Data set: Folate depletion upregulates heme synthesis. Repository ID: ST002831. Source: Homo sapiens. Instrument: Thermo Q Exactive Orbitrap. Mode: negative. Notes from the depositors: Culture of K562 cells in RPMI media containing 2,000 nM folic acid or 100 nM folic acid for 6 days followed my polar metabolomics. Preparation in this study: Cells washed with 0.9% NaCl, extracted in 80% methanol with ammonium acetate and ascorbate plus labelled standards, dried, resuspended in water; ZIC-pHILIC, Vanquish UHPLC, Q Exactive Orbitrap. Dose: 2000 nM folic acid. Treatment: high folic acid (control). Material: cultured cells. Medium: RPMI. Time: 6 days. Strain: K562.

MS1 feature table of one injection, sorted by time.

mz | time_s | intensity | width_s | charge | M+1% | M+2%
135.030 | 12 | 2.7e5 | 29 | - | - | -
143.108 | 20 | 3.1e5 | 11 | - | - | -
166.054 | 21 | 4.5e5 | 11 | - | - | -
76.970 | 24 | 3.0e5 | 8 | - | - | -
166.054 | 30 | 4.6e5 | 8 | - | - | -
76.970 | 37 | 3.0e5 | 20 | - | - | -
91.022 | 38 | 1.6e5 | 11 | - | - | -
100.986 | 40 | 2.6e5 | 17 | - | - | -
100.986 | 47 | 2.8e5 | 6 | - | - | -
166.054 | 49 | 5.0e5 | 21 | - | - | -
232.924 | 49 | 8.8e4 | 3 | - | - | -
100.985 | 50 | 2.4e5 | 5 | - | - | -
166.054 | 64 | 4.5e5 | 11 | - | - | -
76.970 | 64 | 3.0e5 | 23 | - | - | -
100.985 | 72 | 2.9e5 | 18 | - | - | -
143.108 | 74 | 2.9e5 | 33 | - | - | -
76.970 | 79 | 3.0e5 | 9 | - | - | -
135.030 | 81 | 2.4e5 | 84 | 1 | 7 | -
465.304 | 95 | 1.7e5 | 9 | 1 | 29 | -
462.257 | 95 | 1.1e5 | 7 | 2 | 42 | -
836.548 | 96 | 7.8e5 | 13 | 1 | 45 | 19
834.531 | 96 | 7.5e5 | 13 | - | - | -
775.553 | 96 | 6.0e5 | 13 | 1 | 55 | -
745.505 | 96 | 4.0e5 | 11 | - | - | -
865.508 | 96 | 3.7e5 | 11 | 1 | 57 | -
911.569 | 96 | 3.5e5 | 13 | 1 | 52 | -
799.553 | 96 | 3.1e5 | 11 | 1 | 50 | -
771.522 | 96 | 2.7e5 | 11 | - | - | -
463.264 | 96 | 2.6e5 | 6 | 2 | 63 | -
909.553 | 96 | 2.6e5 | 13 | 1 | 56 | -
793.506 | 96 | 2.3e5 | 11 | 1 | 51 | -
719.490 | 96 | 2.2e5 | 11 | - | - | -
797.537 | 96 | 2.2e5 | 9 | - | - | -
857.523 | 96 | 2.0e5 | 11 | 1 | 55 | -
859.539 | 96 | 1.9e5 | 13 | - | - | -
867.520 | 96 | 1.9e5 | 9 | - | - | -
393.769 | 96 | 1.9e5 | 6 | 2 | 38 | -
449.249 | 96 | 1.7e5 | 7 | 2 | 53 | -
845.538 | 96 | 1.6e5 | 11 | - | - | -
795.521 | 96 | 1.5e5 | 11 | 1 | 42 | -
801.568 | 96 | 1.4e5 | 11 | - | - | -
810.533 | 96 | 1.1e5 | 13 | - | - | -
847.552 | 96 | 1.1e5 | 9 | - | - | -
769.506 | 96 | 1.1e5 | 9 | 1 | 53 | -
791.492 | 96 | 1.0e5 | 9 | - | - | -
83.060 | 96 | 9.3e4 | 11 | - | - | -
832.516 | 96 | 9.1e4 | 9 | - | - | -
817.506 | 96 | 8.8e4 | 11 | - | - | -
416.761 | 96 | 8.6e4 | 6 | 2 | 67 | -
392.761 | 96 | 8.1e4 | 6 | 2 | 36 | -
417.768 | 96 | 8.1e4 | 6 | 2 | 48 | -
915.601 | 96 | 7.8e4 | 11 | - | - | -
760.519 | 98 | 4.7e5 | 15 | 1 | 39 | 57
786.533 | 98 | 4.5e5 | 13 | 1 | 48 | -
889.585 | 98 | 4.4e5 | 13 | 1 | 39 | 12
945.359 | 98 | 3.7e5 | 9 | 1 | 69 | 18
833.521 | 98 | 3.5e5 | 13 | - | - | -
894.590 | 98 | 2.9e5 | 15 | 1 | 60 | -
772.530 | 98 | 2.7e5 | 15 | - | - | -
892.575 | 98 | 2.6e5 | 15 | 1 | 47 | -
697.294 | 98 | 2.6e5 | 7 | 1 | 38 | 9
273.127 | 98 | 2.4e5 | 9 | 2 | 29 | -
814.564 | 98 | 1.1e5 | 11 | 1 | 36 | -
367.358 | 98 | 9.5e4 | 10 | 1 | 25 | -
409.311 | 98 | 9.3e4 | 9 | 1 | 37 | -
807.507 | 98 | 9.0e4 | 13 | - | - | -
758.503 | 98 | 8.8e4 | 9 | - | - | -
812.549 | 98 | 8.2e4 | 13 | - | - | -
736.495 | 98 | 8.0e4 | 13 | - | - | -
534.488 | 100 | 4.4e5 | 10 | 1 | 37 | -
536.504 | 100 | 3.2e5 | 10 | 1 | 39 | 7
365.343 | 100 | 1.8e5 | 11 | 1 | 32 | -
337.311 | 100 | 1.2e5 | 9 | 1 | 25 | -
722.516 | 101 | 6.6e5 | 15 | 1 | 47 | 23
806.595 | 101 | 6.6e5 | 28 | 1 | 47 | 13
868.575 | 101 | 6.5e5 | 17 | 1 | 52 | -
746.514 | 101 | 6.4e5 | 17 | - | - | -
842.560 | 101 | 5.5e5 | 17 | 1 | 49 | -
764.526 | 101 | 5.3e5 | 13 | 1 | 39 | -
844.576 | 101 | 5.3e5 | 19 | 1 | 56 | -
866.560 | 101 | 4.2e5 | 15 | 1 | 55 | -
778.564 | 101 | 3.4e5 | 22 | 1 | 51 | 29
699.498 | 101 | 3.1e5 | 24 | 1 | 65 | 16
714.511 | 101 | 3.1e5 | 15 | 1 | 46 | -
339.200 | 101 | 3.1e5 | 13 | 1 | 26 | 9
644.600 | 101 | 2.9e5 | 10 | 1 | 45 | -
720.499 | 101 | 2.9e5 | 13 | 1 | 64 | -
91.178 | 101 | 2.3e5 | 22 | - | - | -
840.545 | 101 | 2.3e5 | 17 | 1 | 48 | -
874.622 | 101 | 2.0e5 | 30 | 1 | 55 | -
671.466 | 101 | 1.9e5 | 18 | 1 | 34 | -
91.176 | 101 | 1.7e5 | 22 | - | - | -
758.574 | 101 | 1.7e5 | 19 | 1 | 50 | -
688.495 | 101 | 1.7e5 | 16 | 1 | 32 | 12
832.610 | 101 | 1.6e5 | 24 | 1 | 51 | -
852.581 | 101 | 1.6e5 | 15 | 1 | 56 | -
872.605 | 101 | 1.5e5 | 22 | 1 | 56 | -
830.594 | 101 | 1.4e5 | 15 | 1 | 60 | -
726.547 | 101 | 1.4e5 | 19 | - | - | -
802.566 | 101 | 1.4e5 | 15 | 1 | 38 | -
645.451 | 101 | 1.3e5 | 19 | 1 | 44 | 17
698.560 | 101 | 1.3e5 | 9 | - | - | -
816.543 | 101 | 1.2e5 | 17 | 1 | 45 | -
730.542 | 101 | 1.1e5 | 13 | - | - | -
91.289 | 101 | 1.1e5 | 24 | - | - | -
728.527 | 101 | 1.1e5 | 13 | - | - | -
698.516 | 101 | 1.0e5 | 17 | - | - | -
94.068 | 101 | 9.8e4 | 19 | - | - | -
88.063 | 101 | 9.6e4 | 15 | - | - | -
335.295 | 101 | 9.5e4 | 9 | 1 | 22 | -
834.586 | 101 | 9.4e4 | 26 | 1 | 35 | -
725.514 | 101 | 9.0e4 | 22 | 1 | 74 | -
850.567 | 101 | 8.8e4 | 11 | 1 | 54 | -
672.499 | 101 | 8.7e4 | 15 | - | - | -
697.484 | 101 | 8.2e4 | 19 | 1 | 45 | -
363.327 | 101 | 8.0e4 | 10 | 1 | 31 | -
91.287 | 101 | 8.0e4 | 22 | - | - | -
419.257 | 101 | 7.8e4 | 12 | 1 | 28 | -
94.067 | 101 | 7.8e4 | 17 | - | - | -
329.248 | 102 | 1.9e5 | 12 | 1 | 22 | -
646.616 | 102 | 1.4e5 | 13 | 1 | 43 | 13
307.264 | 102 | 1.2e5 | 12 | - | - | -
689.476 | 102 | 1.1e5 | 12 | 1 | 50 | -
325.184 | 103 | 7.1e5 | 12 | 1 | 18 | 5
716.526 | 103 | 5.2e5 | 22 | 1 | 41 | 10
804.580 | 103 | 4.0e5 | 28 | 1 | 55 | -
700.532 | 103 | 3.8e5 | 15 | 1 | 33 | 18
327.233 | 103 | 3.5e5 | 12 | 1 | 22 | -
309.280 | 103 | 3.4e5 | 11 | 1 | 22 | -
744.556 | 103 | 3.2e5 | 17 | 1 | 42 | -
750.548 | 103 | 3.0e5 | 17 | 1 | 42 | 44
673.484 | 103 | 2.8e5 | 27 | 1 | 48 | 17
303.233 | 103 | 2.5e5 | 13 | 1 | 25 | -
297.153 | 103 | 2.5e5 | 10 | 1 | 21 | -
854.596 | 103 | 2.0e5 | 15 | 1 | 46 | -
806.558 | 103 | 1.8e5 | 24 | 1 | 56 | -
791.546 | 103 | 1.7e5 | 13 | - | - | -
828.579 | 103 | 1.6e5 | 17 | 1 | 59 | -
279.233 | 103 | 1.4e5 | 13 | 1 | 16 | -
740.527 | 103 | 1.3e5 | 17 | 1 | 48 | -
826.563 | 103 | 1.3e5 | 17 | 1 | 53 | -
832.575 | 103 | 1.1e5 | 15 | - | - | -
301.217 | 103 | 1.1e5 | 10 | 1 | 23 | -
309.174 | 103 | 1.0e5 | 9 | - | - | -
555.273 | 103 | 8.0e4 | 12 | 1 | 28 | -
265.147 | 104 | 4.0e5 | 10 | 1 | 11 | -
388.155 | 104 | 1.9e5 | 13 | 1 | 28 | -
509.288 | 104 | 1.8e5 | 12 | 1 | 30 | -
253.217 | 105 | 4.0e5 | 12 | 1 | 14 | 12
761.550 | 105 | 2.1e5 | 24 | 1 | 52 | -
738.495 | 105 | 2.0e5 | 11 | - | - | -
241.217 | 105 | 1.9e5 | 12 | 1 | 14 | -
616.473 | 105 | 1.2e5 | 27 | 1 | 34 | -
239.060 | 105 | 1.1e5 | 17 | - | - | -
735.532 | 105 | 9.5e4 | 15 | 1 | 38 | -
623.322 | 105 | 7.9e4 | 15 | - | - | -
297.243 | 106 | 1.3e5 | 13 | 1 | 33 | -
228.205 | 106 | 1.2e5 | 11 | - | - | -
482.175 | 107 | 1.1e5 | 9 | - | - | -
269.248 | 107 | 1.0e5 | 16 | 1 | 21 | -
299.259 | 107 | 9.8e4 | 14 | - | - | -
522.283 | 107 | 9.0e4 | 18 | 1 | 34 | 43
225.186 | 107 | 8.9e4 | 9 | - | - | -
297.061 | 108 | 7.4e5 | 8 | 1 | 14 | -
271.227 | 108 | 1.0e5 | 12 | - | - | -
227.201 | 109 | 7.6e5 | 12 | - | - | -
345.083 | 109 | 4.9e5 | 10 | 1 | 20 | -
327.036 | 109 | 2.8e5 | 12 | 1 | 19 | -
164.084 | 109 | 1.7e5 | 15 | - | - | -
464.315 | 109 | 1.4e5 | 22 | 1 | 26 | -
308.041 | 109 | 1.3e5 | 21 | - | - | -
555.111 | 109 | 1.3e5 | 9 | - | - | -
309.025 | 109 | 9.7e4 | 12 | - | - | -
402.067 | 109 | 8.8e4 | 24 | - | - | -
223.028 | 109 | 8.6e4 | 20 | - | - | -
394.078 | 109 | 8.4e4 | 12 | - | - | -
524.298 | 109 | 7.8e4 | 17 | - | - | -
597.305 | 110 | 1.4e5 | 14 | 1 | 35 | -
628.327 | 110 | 1.3e5 | 17 | 1 | 39 | -
488.104 | 110 | 1.2e5 | 10 | - | - | -
299.202 | 110 | 1.1e5 | 12 | - | - | -
225.040 | 111 | 7.8e5 | 7 | 1 | 13 | -
368.062 | 111 | 5.6e5 | 17 | 1 | 19 | -
299.041 | 111 | 5.6e5 | 9 | 1 | 16 | -
329.051 | 111 | 5.6e5 | 12 | 1 | 19 | -
199.170 | 111 | 4.2e5 | 13 | 1 | 13 | -
413.073 | 111 | 4.0e5 | 9 | - | - | -
257.066 | 111 | 2.2e5 | 9 | - | - | -
437.267 | 111 | 2.2e5 | 16 | 1 | 21 | -
384.057 | 111 | 1.8e5 | 30 | - | - | -
400.089 | 111 | 1.8e5 | 29 | - | - | -
220.178 | 111 | 1.5e5 | 29 | - | - | -
242.043 | 111 | 1.4e5 | 7 | - | - | -
400.052 | 111 | 1.3e5 | 10 | - | - | -
630.343 | 111 | 1.3e5 | 14 | 1 | 28 | -
599.321 | 111 | 1.3e5 | 18 | 1 | 32 | -
399.057 | 111 | 1.2e5 | 12 | - | - | -
297.025 | 111 | 1.1e5 | 9 | - | - | -
462.299 | 111 | 9.2e4 | 16 | - | - | -
452.083 | 111 | 9.0e4 | 13 | - | - | -
364.068 | 111 | 7.9e4 | 6 | - | - | -
478.294 | 113 | 2.5e5 | 16 | 1 | 33 | -
328.013 | 113 | 2.1e5 | 9 | - | - | -
343.067 | 113 | 1.5e5 | 21 | - | - | -
604.326 | 113 | 1.2e5 | 13 | 1 | 25 | -
457.235 | 113 | 1.1e5 | 15 | - | - | -
460.109 | 113 | 1.1e5 | 10 | - | - | -
403.089 | 113 | 1.1e5 | 11 | - | - | -
316.104 | 113 | 1.0e5 | 8 | - | - | -
336.073 | 113 | 8.0e4 | 13 | - | - | -
480.309 | 114 | 4.9e5 | 19 | 1 | 30 | -
409.236 | 114 | 3.8e5 | 17 | 1 | 25 | -
382.078 | 114 | 3.3e5 | 15 | 1 | 18 | -
435.252 | 114 | 2.6e5 | 17 | 1 | 19 | -
542.345 | 114 | 2.2e5 | 15 | - | - | -
554.311 | 114 | 1.6e5 | 14 | - | - | -
426.067 | 114 | 1.5e5 | 14 | - | - | -
221.154 | 114 | 1.4e5 | 19 | - | - | -
211.134 | 114 | 1.3e5 | 11 | - | - | -
308.077 | 114 | 1.3e5 | 16 | - | - | -
469.062 | 114 | 1.1e5 | 10 | - | - | -
474.089 | 114 | 8.9e4 | 10 | - | - | -
582.342 | 115 | 6.6e5 | 18 | 1 | 28 | -
282.025 | 115 | 5.4e5 | 11 | 1 | 11 | -
436.283 | 115 | 3.0e5 | 16 | 1 | 25 | -
452.278 | 115 | 2.5e5 | 18 | 1 | 22 | -
368.099 | 115 | 1.3e5 | 14 | - | - | -
355.067 | 115 | 1.0e5 | 17 | - | - | -
498.289 | 116 | 7.6e5 | 11 | 1 | 27 | -
242.030 | 116 | 7.1e5 | 7 | - | - | -
324.072 | 116 | 5.1e5 | 14 | 1 | 13 | -
375.057 | 116 | 2.8e5 | 12 | - | - | -
185.154 | 116 | 2.3e5 | 13 | - | - | -
318.083 | 116 | 2.1e5 | 8 | - | - | -
361.041 | 116 | 1.9e5 | 9 | - | - | -
282.062 | 116 | 1.9e5 | 27 | - | - | -
333.046 | 116 | 1.9e5 | 6 | - | - | -
255.014 | 116 | 1.8e5 | 11 | - | - | -
428.083 | 116 | 1.7e5 | 28 | - | - | -
504.099 | 116 | 1.6e5 | 14 | - | - | -
302.051 | 116 | 1.5e5 | 7 | - | - | -
540.330 | 116 | 1.4e5 | 14 | - | - | -
307.057 | 116 | 1.4e5 | 26 | - | - | -
363.057 | 116 | 1.4e5 | 7 | - | - | -
351.083 | 116 | 1.3e5 | 28 | - | - | -
568.363 | 116 | 1.1e5 | 16 | - | - | -
444.078 | 116 | 1.1e5 | 21 | - | - | -
385.041 | 116 | 1.0e5 | 15 | - | - | -
335.052 | 116 | 9.4e4 | 12 | - | - | -
586.364 | 116 | 9.3e4 | 14 | - | - | -
330.083 | 117 | 6.8e5 | 12 | 1 | 15 | -
317.087 | 117 | 3.0e5 | 8 | - | - | -
239.031 | 117 | 7.7e4 | 6 | - | - | -
201.040 | 118 | 4.0e5 | 13 | - | - | -
165.041 | 118 | 3.6e5 | 11 | - | - | -
214.012 | 118 | 3.6e5 | 9 | - | - | -
337.067 | 118 | 3.5e5 | 19 | - | - | -
285.061 | 118 | 2.8e5 | 10 | - | - | -
153.019 | 118 | 2.5e5 | 11 | - | - | -
290.088 | 118 | 1.7e5 | 9 | - | - | -
353.051 | 118 | 1.5e5 | 11 | - | - | -
211.061 | 118 | 1.4e5 | 9 | - | - | -
341.052 | 119 | 2.4e5 | 11 | - | - | -
326.088 | 119 | 1.9e5 | 24 | - | - | -
338.088 | 119 | 1.8e5 | 18 | - | - | -
399.104 | 120 | 6.4e5 | 10 | 1 | 17 | -
295.057 | 120 | 6.4e5 | 10 | 1 | 12 | -
170.046 | 120 | 6.2e5 | 11 | - | - | -
370.078 | 120 | 5.6e5 | 17 | 1 | 14 | -
255.051 | 120 | 3.5e5 | 10 | - | - | -
264.051 | 120 | 3.4e5 | 10 | - | - | -
155.022 | 120 | 3.3e5 | 9 | - | - | -
192.049 | 120 | 2.5e5 | 11 | - | - | -
333.091 | 120 | 2.4e5 | 9 | - | - | -
373.078 | 120 | 2.1e5 | 10 | - | - | -
411.104 | 120 | 1.7e5 | 11 | - | - | -
381.094 | 120 | 1.6e5 | 21 | - | - | -
322.057 | 120 | 1.5e5 | 17 | - | - | -
303.062 | 120 | 1.5e5 | 11 | - | - | -
286.093 | 120 | 1.5e5 | 13 | - | - | -
268.986 | 120 | 1.3e5 | 11 | - | - | -
325.056 | 120 | 1.3e5 | 11 | - | - | -
273.041 | 120 | 1.2e5 | 6 | - | - | -
396.057 | 120 | 1.1e5 | 11 | - | - | -
456.078 | 120 | 9.7e4 | 21 | - | - | -
355.031 | 120 | 9.3e4 | 9 | - | - | -
439.100 | 120 | 9.3e4 | 9 | - | - | -
295.093 | 120 | 9.2e4 | 6 | - | - | -
289.101 | 120 | 7.7e4 | 9 | - | - | -
303.072 | 121 | 7.1e5 | 9 | 1 | 18 | -
287.077 | 121 | 5.3e5 | 10 | 1 | 10 | -
323.052 | 121 | 2.1e5 | 16 | - | - | -
251.031 | 121 | 1.2e5 | 13 | - | - | -
440.083 | 121 | 8.1e4 | 30 | - | - | -
395.073 | 121 | 8.0e4 | 28 | - | - | -
415.099 | 121 | 7.7e4 | 11 | - | - | -
361.078 | 122 | 6.2e5 | 11 | 1 | 14 | -
225.004 | 122 | 4.9e5 | 8 | - | - | -
328.067 | 122 | 4.5e5 | 20 | 1 | 13 | -
325.067 | 122 | 4.2e5 | 20 | - | - | -
266.989 | 122 | 3.5e5 | 11 | - | - | -
389.073 | 122 | 3.3e5 | 12 | - | - | -
281.041 | 122 | 2.6e5 | 16 | - | - | -
340.031 | 122 | 2.4e5 | 11 | - | - | -
338.052 | 122 | 2.2e5 | 25 | - | - | -
278.030 | 122 | 1.9e5 | 14 | - | - | -
181.014 | 122 | 1.7e5 | 9 | - | - | -
442.099 | 122 | 1.4e5 | 19 | - | - | -
412.088 | 122 | 1.4e5 | 25 | - | - | -
125.035 | 122 | 1.4e5 | 15 | - | - | -
344.098 | 122 | 1.2e5 | 11 | - | - | -
269.066 | 122 | 1.1e5 | 9 | - | - | -
234.040 | 122 | 1.0e5 | 12 | - | - | -
335.088 | 122 | 9.5e4 | 19 | - | - | -
381.057 | 122 | 8.6e4 | 9 | - | - | -
409.089 | 122 | 8.4e4 | 26 | - | - | -
298.065 | 122 | 8.3e4 | 6 | - | - | -
324.036 | 123 | 1.7e5 | 18 | - | - | -
357.094 | 123 | 1.3e5 | 9 | - | - | -
269.078 | 123 | 1.2e5 | 12 | - | - | -
446.094 | 123 | 9.6e4 | 21 | - | - | -
271.009 | 124 | 7.9e5 | 9 | 1 | 10 | -
448.307 | 124 | 7.8e5 | 12 | 1 | 27 | -
345.046 | 124 | 7.4e5 | 15 | 1 | 15 | -
245.030 | 124 | 7.0e5 | 13 | 1 | 9 | -
296.077 | 124 | 6.0e5 | 17 | 1 | 17 | -
211.025 | 124 | 5.0e5 | 13 | - | - | -
340.067 | 124 | 4.7e5 | 22 | 1 | 11 | -
312.072 | 124 | 3.1e5 | 24 | - | - | -
292.046 | 124 | 2.9e5 | 10 | 1 | 26 | -
414.104 | 124 | 2.5e5 | 17 | - | - | -
289.020 | 124 | 2.4e5 | 11 | - | - | -
342.046 | 124 | 1.9e5 | 20 | - | - | -
114.019 | 124 | 1.9e5 | 9 | - | - | -
229.134 | 124 | 1.6e5 | 6 | - | - | -
294.062 | 124 | 1.5e5 | 23 | - | - | -
369.083 | 124 | 1.5e5 | 11 | - | - | -
438.067 | 124 | 1.4e5 | 11 | - | - | -
283.009 | 124 | 1.2e5 | 9 | - | - | -
253.046 | 124 | 1.2e5 | 19 | - | - | -
357.066 | 124 | 1.1e5 | 10 | - | - | -
427.099 | 124 | 1.0e5 | 24 | - | - | -
391.089 | 124 | 9.5e4 | 9 | - | - | -
305.041 | 124 | 9.5e4 | 6 | - | - | -
305.078 | 124 | 9.1e4 | 12 | - | - | -
393.094 | 124 | 8.9e4 | 15 | - | - | -
267.014 | 124 | 8.3e4 | 15 | - | - | -
380.062 | 124 | 7.9e4 | 28 | - | - | -
257.066 | 125 | 4.5e5 | 9 | - | - | -
276.072 | 125 | 2.8e5 | 8 | - | - | -
252.015 | 125 | 1.9e5 | 10 | - | - | -
237.040 | 125 | 1.4e5 | 10 | - | - | -
378.104 | 125 | 1.2e5 | 10 | - | - | -
89.024 | 126 | 6.4e5 | 11 | - | - | -
72.993 | 126 | 6.1e5 | 9 | - | - | -
220.025 | 126 | 2.7e5 | 9 | - | - | -
230.067 | 126 | 2.2e5 | 14 | - | - | -
133.014 | 126 | 2.1e5 | 6 | - | - | -
314.088 | 126 | 2.1e5 | 11 | - | - | -
197.045 | 126 | 1.8e5 | 11 | - | - | -
257.103 | 126 | 1.8e5 | 8 | - | - | -
250.035 | 126 | 1.5e5 | 21 | - | - | -
414.067 | 126 | 1.4e5 | 16 | - | - | -
112.051 | 126 | 1.3e5 | 93 | - | - | -
257.049 | 126 | 1.0e5 | 17 | - | - | -
138.019 | 126 | 7.7e4 | 9 | - | - | -
356.099 | 128 | 6.7e5 | 10 | 1 | 14 | -
280.046 | 128 | 4.0e5 | 14 | - | - | -
251.067 | 128 | 3.5e5 | 9 | - | - | -
310.093 | 128 | 1.1e5 | 17 | - | - | -
418.099 | 128 | 1.1e5 | 13 | - | - | -
277.056 | 129 | 7.3e5 | 11 | 1 | 16 | -
129.092 | 129 | 6.0e5 | 11 | - | - | -
332.062 | 129 | 4.4e5 | 13 | - | - | -
226.072 | 129 | 3.8e5 | 16 | - | - | -
194.046 | 129 | 3.4e5 | 15 | - | - | -
279.062 | 129 | 3.4e5 | 9 | - | - | -
372.057 | 129 | 3.1e5 | 21 | - | - | -
316.103 | 129 | 2.6e5 | 9 | - | - | -
315.072 | 129 | 2.0e5 | 26 | - | - | -
199.061 | 129 | 2.0e5 | 9 | - | - | -
223.024 | 129 | 1.9e5 | 12 | - | - | -
172.061 | 129 | 1.8e5 | 9 | - | - | -
229.048 | 129 | 1.8e5 | 9 | - | - | -
281.030 | 129 | 1.6e5 | 16 | - | - | -
208.025 | 129 | 1.6e5 | 11 | - | - | -
264.015 | 129 | 1.6e5 | 7 | - | - | -
283.057 | 129 | 1.5e5 | 16 | - | - | -
239.140 | 129 | 1.4e5 | 32 | - | - | -
266.066 | 129 | 1.4e5 | 16 | - | - | -
362.073 | 129 | 1.3e5 | 11 | - | - | -
357.046 | 129 | 1.1e5 | 16 | - | - | -
122.967 | 129 | 1.0e5 | 9 | - | - | -
344.035 | 129 | 1.0e5 | 15 | - | - | -
268.082 | 129 | 9.2e4 | 13 | - | - | -
307.066 | 129 | 9.0e4 | 13 | - | - | -
352.067 | 130 | 3.7e5 | 15 | - | - | -
188.056 | 131 | 7.2e5 | 9 | - | - | -
140.035 | 131 | 7.0e5 | 41 | - | - | -
323.088 | 131 | 5.2e5 | 10 | - | - | -
